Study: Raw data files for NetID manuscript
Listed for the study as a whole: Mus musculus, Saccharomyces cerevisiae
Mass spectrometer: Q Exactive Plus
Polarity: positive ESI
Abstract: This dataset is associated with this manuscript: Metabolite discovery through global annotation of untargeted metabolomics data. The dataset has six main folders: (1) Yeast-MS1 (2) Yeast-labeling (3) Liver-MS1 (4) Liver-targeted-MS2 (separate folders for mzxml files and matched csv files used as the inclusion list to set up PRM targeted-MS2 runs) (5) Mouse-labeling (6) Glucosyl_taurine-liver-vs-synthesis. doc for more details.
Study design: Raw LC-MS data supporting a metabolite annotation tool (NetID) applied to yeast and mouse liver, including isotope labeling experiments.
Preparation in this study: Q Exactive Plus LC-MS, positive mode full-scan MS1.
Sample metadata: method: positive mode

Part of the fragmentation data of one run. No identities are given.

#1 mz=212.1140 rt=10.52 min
- ++++ (> 70 %): 106.9990
- ++ (10–30 %): 62.9819; 150.0322
- + (≤ 10 %): 108.0807; 128.0503

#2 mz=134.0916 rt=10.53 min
- ++++ (> 70 %): 86.0964

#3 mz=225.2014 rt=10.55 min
- ++++ (> 70 %): 74.0785
- +++ (30–70 %): 84.0808
- ++ (10–30 %): 161.1097
- + (≤ 10 %): 62.9819; 76.0942; 83.0603; 85.0760; 88.0578; 93.0699; 98.0964; 121.0873; 125.0709; 132.1115; 162.1129

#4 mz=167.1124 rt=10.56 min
- ++++ (> 70 %): 59.0598; 88.0578
- +++ (30–70 %): 58.0564; 76.0304; 76.0667; 77.0701; 105.0650; 121.0164; 123.0745
- ++ (10–30 %): 75.0270; 106.0684; 120.0840; 139.0270; 144.0324
- + (≤ 10 %): 81.0447; 123.0683; 124.0789; 162.0429

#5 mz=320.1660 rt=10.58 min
- ++++ (> 70 %): 128.9534
- ++ (10–30 %): 58.0653; 91.0542; 141.0785; 154.0862
- + (≤ 10 %): 69.0699; 70.9582; 96.9951; 109.0646; 126.0914; 130.9576

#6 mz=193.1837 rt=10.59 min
- ++++ (> 70 %): 72.0718
- +++ (30–70 %): 83.0603
- ++ (10–30 %): 61.0592; 115.9641; 133.0962; 133.9746; 148.0869; 156.9906
- + (≤ 10 %): 73.0752; 74.0786; 81.0699; 95.0603; 107.0856; 111.0552; 116.9720; 119.0856; 131.0911; 134.0600

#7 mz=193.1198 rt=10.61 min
- ++++ (> 70 %): 72.0718
- +++ (30–70 %): 83.0603
- ++ (10–30 %): 61.0592; 95.0603; 106.0652; 107.0854; 111.0554; 115.9641; 133.0963; 133.9747; 148.0867; 156.9907
- + (≤ 10 %): 73.0752; 74.0785; 95.0855; 119.0856; 122.0712; 165.1133

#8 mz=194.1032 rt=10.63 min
- ++++ (> 70 %): 73.0752; 74.0785
- +++ (30–70 %): 135.0439; 138.9926; 148.1120
- ++ (10–30 %): 58.0653; 61.0592; 95.0603; 134.0996; 145.0783; 162.0085; 176.1068
- + (≤ 10 %): 95.0855; 101.0612; 107.0491; 135.1030; 149.0598; 176.0704

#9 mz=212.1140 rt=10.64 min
- ++++ (> 70 %): 62.9819
- +++ (30–70 %): 106.9990
- ++ (10–30 %): 134.0373
- + (≤ 10 %): 194.0495

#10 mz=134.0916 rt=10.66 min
- ++++ (> 70 %): 86.0964

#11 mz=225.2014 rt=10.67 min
- ++++ (> 70 %): 74.0785; 84.0808
- ++ (10–30 %): 76.0942; 85.0760; 98.0963; 121.0874; 132.1114; 161.1096
- + (≤ 10 %): 59.0606; 62.9819; 83.0602; 88.0578; 95.0604; 122.9841; 125.0709; 133.1147; 134.0631; 162.1130

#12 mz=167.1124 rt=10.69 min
- ++++ (> 70 %): 59.0598; 76.0667; 77.0701; 88.0578; 121.0164
- +++ (30–70 %): 58.0564; 76.0303; 105.0650; 139.0270; 144.0324
- ++ (10–30 %): 75.0270; 106.0683; 120.0840; 123.0756; 162.0429
- + (≤ 10 %): 81.0447; 124.0789; 139.1229

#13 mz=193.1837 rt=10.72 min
- ++++ (> 70 %): 72.0718; 83.0603
- +++ (30–70 %): 61.0592; 88.0756; 115.9641; 133.9746; 144.1025
- ++ (10–30 %): 74.0785; 95.0603; 98.0776; 105.0699; 111.0553; 122.0713; 127.0760; 132.0718; 134.0811; 146.1066; 148.0869

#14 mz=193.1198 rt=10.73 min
- ++++ (> 70 %): 72.0718
- +++ (30–70 %): 83.0603; 115.9641; 133.9746; 134.0811; 144.1025
- ++ (10–30 %): 81.0699; 88.0756; 91.0542; 95.0604; 98.0777; 107.0855; 116.9718; 122.0712; 127.0760; 132.0717; 148.0868; 156.9906

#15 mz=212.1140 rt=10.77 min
- ++++ (> 70 %): 62.9819; 106.9990
- ++ (10–30 %): 134.0373; 150.0322
- + (≤ 10 %): 88.0578; 91.0542; 108.0807; 128.0503; 194.0494

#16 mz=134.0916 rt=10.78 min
- ++++ (> 70 %): 86.0964
- + (≤ 10 %): 72.0807; 90.0913

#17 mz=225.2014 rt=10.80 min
- ++++ (> 70 %): 74.0785; 84.0808
- ++ (10–30 %): 62.9819; 76.0942; 85.0760; 121.0873; 132.1114; 161.1097
- + (≤ 10 %): 72.0807; 81.0699; 83.0855; 98.0964; 104.0705; 125.0710; 133.1148; 134.0632; 135.0803; 164.0672

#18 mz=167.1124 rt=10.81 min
- ++++ (> 70 %): 59.0598; 76.0667; 77.0701; 88.0578; 121.0164
- +++ (30–70 %): 58.0564; 76.0303; 81.0447; 105.0650; 139.0270; 144.0324
- ++ (10–30 %): 75.0270; 106.0684; 120.0840; 122.0712; 123.0756; 139.0976; 162.0428

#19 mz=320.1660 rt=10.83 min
- ++++ (> 70 %): 128.9534
- ++ (10–30 %): 81.0698; 91.0542; 141.0784; 154.0863
- + (≤ 10 %): 58.0653; 70.9589; 109.0648; 128.1077; 320.1697

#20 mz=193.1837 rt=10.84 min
- ++++ (> 70 %): 83.0603
- +++ (30–70 %): 72.0807; 88.0756; 95.0604; 98.0777; 115.9640; 132.0717; 133.9746; 134.0810; 144.1024; 148.0867
- ++ (10–30 %): 69.0699; 74.0785; 81.0698; 119.0854; 127.0760; 146.1067; 168.0080

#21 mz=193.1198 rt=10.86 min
- ++++ (> 70 %): 83.0603; 88.0756; 133.9745
- +++ (30–70 %): 72.0718; 72.0807; 95.0603; 98.0777; 105.0699; 115.9640; 132.0718; 134.0811; 144.1025; 148.0868
- ++ (10–30 %): 81.0699; 86.0599; 115.0542; 127.0760; 150.1277

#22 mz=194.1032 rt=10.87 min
- ++++ (> 70 %): 135.0439
- +++ (30–70 %): 148.1119
- ++ (10–30 %): 58.0654; 107.0491; 138.9926; 149.0596; 176.1068
- + (≤ 10 %): 72.0807; 74.0785; 76.0942; 95.0604; 115.1042; 118.0318; 132.0750; 136.0757; 145.0783; 166.0861; 176.0704

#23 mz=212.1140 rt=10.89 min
- ++++ (> 70 %): 106.9990
- ++ (10–30 %): 62.9819; 150.0322
- + (≤ 10 %): 91.0542; 108.0807; 126.0913; 128.0502; 130.1226; 154.0861

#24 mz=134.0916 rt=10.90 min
- ++++ (> 70 %): 86.0964
- + (≤ 10 %): 72.0808; 81.0699; 87.0738; 90.0913; 107.0603; 116.1070

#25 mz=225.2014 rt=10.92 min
- ++++ (> 70 %): 74.0785; 84.0808
- ++ (10–30 %): 76.0942; 98.0964; 104.0705; 121.0874; 132.1114; 161.1096
- + (≤ 10 %): 56.0497; 62.9819; 83.0855; 85.0760; 95.0855; 100.1121; 122.9841; 133.1148; 134.0631; 162.1130

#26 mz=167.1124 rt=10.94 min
- ++++ (> 70 %): 88.0578; 121.0164
- +++ (30–70 %): 58.0564; 59.0598; 76.0303; 76.0667; 77.0700; 81.0447; 105.0650; 139.0270; 144.0324
- ++ (10–30 %): 75.0270; 106.0684; 120.0840; 122.0712; 123.0756; 139.0977; 162.0428

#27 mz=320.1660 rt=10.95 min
- ++++ (> 70 %): 128.9534; 154.0861
- +++ (30–70 %): 91.0542
- ++ (10–30 %): 58.0653; 81.0699; 84.0807; 109.0648; 126.0913; 128.1077; 141.0785
- + (≤ 10 %): 74.0600; 74.0785; 86.0987; 88.0755; 93.0698; 96.9951; 213.7521; 213.8249

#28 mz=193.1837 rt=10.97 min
- ++++ (> 70 %): 83.0603; 115.9640
- +++ (30–70 %): 72.0807; 74.0785; 88.0757; 95.0603; 122.0713; 133.9746; 134.0811; 148.0867
- ++ (10–30 %): 91.0542; 95.0854; 98.0776; 105.0698; 107.0854; 111.0552; 156.9904; 165.1133

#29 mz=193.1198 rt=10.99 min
- ++++ (> 70 %): 83.0603; 115.9641; 133.9746
- +++ (30–70 %): 88.0757; 95.0603; 134.0810; 148.0869
- ++ (10–30 %): 69.0699; 72.0807; 91.0542; 96.0807; 106.0651; 107.0855; 111.0552; 115.0542; 122.0712; 156.9906; 168.0079

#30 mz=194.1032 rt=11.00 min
- ++++ (> 70 %): 135.0440
- +++ (30–70 %): 148.1120
- ++ (10–30 %): 58.0654; 76.0942; 138.9926; 176.1069
- + (≤ 10 %): 72.0807; 95.0603; 95.0855; 102.1009; 107.0491; 121.0589; 121.0886; 134.0962; 145.0783; 149.0596; 162.0085; 176.0705
